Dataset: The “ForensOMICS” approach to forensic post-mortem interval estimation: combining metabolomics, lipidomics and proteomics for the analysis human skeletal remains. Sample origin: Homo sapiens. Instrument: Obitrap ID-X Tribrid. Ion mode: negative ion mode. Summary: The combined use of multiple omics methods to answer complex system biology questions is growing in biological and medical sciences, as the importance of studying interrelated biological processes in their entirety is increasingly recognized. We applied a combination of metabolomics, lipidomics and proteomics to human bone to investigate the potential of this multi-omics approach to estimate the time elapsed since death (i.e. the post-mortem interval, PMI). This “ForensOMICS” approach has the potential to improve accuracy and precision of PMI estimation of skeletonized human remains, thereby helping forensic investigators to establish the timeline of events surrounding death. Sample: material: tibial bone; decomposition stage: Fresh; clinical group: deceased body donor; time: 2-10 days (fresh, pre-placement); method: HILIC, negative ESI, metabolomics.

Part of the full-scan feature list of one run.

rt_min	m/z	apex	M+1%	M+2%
7.17	516.836	3.0e4	-	-
7.18	786.561	7.1e4	49	-
7.18	561.301	6.4e4	-	-
7.18	504.863	4.8e4	-	-
7.18	708.824	4.4e4	-	-
7.18	460.308	4.0e4	-	-
7.18	500.850	3.6e4	-	-
7.18	420.904	3.5e4	-	-
7.18	532.864	3.4e4	-	-
7.18	625.448	3.1e4	-	-
7.18	643.524	3.0e4	-	-
7.19	722.511	1.1e5	53	-
7.19	578.866	9.0e4	-	-
7.19	675.387	8.4e4	-	-
7.19	572.341	3.6e4	52	-
7.19	432.863	3.2e4	-	-
7.20	733.559	7.5e4	-	-
7.20	697.407	6.6e4	-	-
7.20	586.324	4.2e4	-	-
7.20	651.368	3.3e4	-	-
7.21	655.361	3.1e4	-	-
7.22	646.853	5.4e4	-	-
7.22	380.861	3.4e4	-	-
7.23	772.374	9.5e4	-	-
7.23	684.337	5.4e4	53	-
7.23	845.414	4.0e4	-	-
7.23	845.643	3.9e4	-	-
7.24	726.384	1.2e5	45	-
7.24	648.368	1.2e5	-	-
7.24	730.327	4.8e4	74	-
7.24	734.561	3.8e4	-	-
7.24	774.374	3.8e4	-	-
7.24	755.350	3.4e4	-	-
7.24	377.242	3.3e4	-	-
7.24	535.399	3.1e4	-	-
7.25	748.526	5.7e4	55	-
7.25	745.481	3.6e4	-	-
7.25	561.345	3.5e4	-	-
7.26	831.560	3.0e4	-	-
7.27	607.503	1.5e5	39	-
7.27	888.620	1.3e5	52	25
7.27	552.388	4.2e4	37	-
7.27	676.391	4.1e4	-	-
7.27	612.519	3.6e4	-	-
7.28	525.369	8.5e4	38	37
7.28	773.375	6.5e4	-	-
7.28	606.321	6.0e4	-	-
7.28	627.445	3.8e4	-	-
7.28	581.470	3.7e4	-	-
7.28	680.474	3.4e4	-	-
7.29	522.486	3.5e4	-	-
7.29	602.413	3.4e4	-	-
7.30	666.490	1.5e5	38	-
7.30	552.497	1.1e5	34	-
7.30	637.513	6.7e4	47	-
7.30	649.371	6.4e4	-	-
7.30	937.609	4.0e4	-	-
7.31	466.300	5.0e4	40	-
7.31	899.568	3.0e4	-	-
7.31	831.579	5.0e4	-	-
7.31	862.604	4.6e4	55	-
7.34	421.278	3.4e4	-	-
7.34	1031.606	3.4e4	-	-
7.35	488.321	5.1e4	-	-
7.35	1002.630	3.5e4	-	-
7.35	833.648	3.4e4	64	-
7.36	934.643	1.2e5	49	24
7.36	561.486	6.0e4	40	-
7.36	719.543	4.2e4	45	-
7.36	877.550	3.4e4	-	-
7.36	708.485	3.0e4	68	-
7.37	963.621	1.0e5	73	19
7.37	565.444	5.2e4	45	-
7.37	611.498	5.1e4	46	-
7.37	605.334	4.9e4	-	-
7.37	987.708	3.4e4	-	-
7.38	584.479	8.5e4	-	-
7.38	759.575	5.0e4	-	-
7.38	440.284	3.4e4	-	-
7.39	914.531	1.2e5	39	13
7.39	582.507	8.8e4	-	-
7.39	572.479	4.3e4	-	-
7.39	831.559	3.3e4	62	-
7.39	1050.505	3.3e4	-	-
7.40	982.517	5.7e4	45	-
7.40	768.528	4.9e4	-	-
7.40	836.515	3.1e4	-	-
7.42	1184.520	3.5e4	-	-
7.44	969.526	8.0e4	67	49
7.44	707.544	6.7e4	-	-
7.44	1105.500	4.4e4	65	-
7.44	941.549	3.8e4	-	-
7.44	840.469	3.5e4	-	-
7.45	494.358	1.5e5	-	-
7.45	827.557	1.1e5	45	22
7.45	1115.529	9.4e4	57	-
7.45	792.584	9.2e4	38	-
7.45	973.537	8.9e4	56	21
7.45	1037.513	5.9e4	51	54
7.45	860.568	5.4e4	50	-
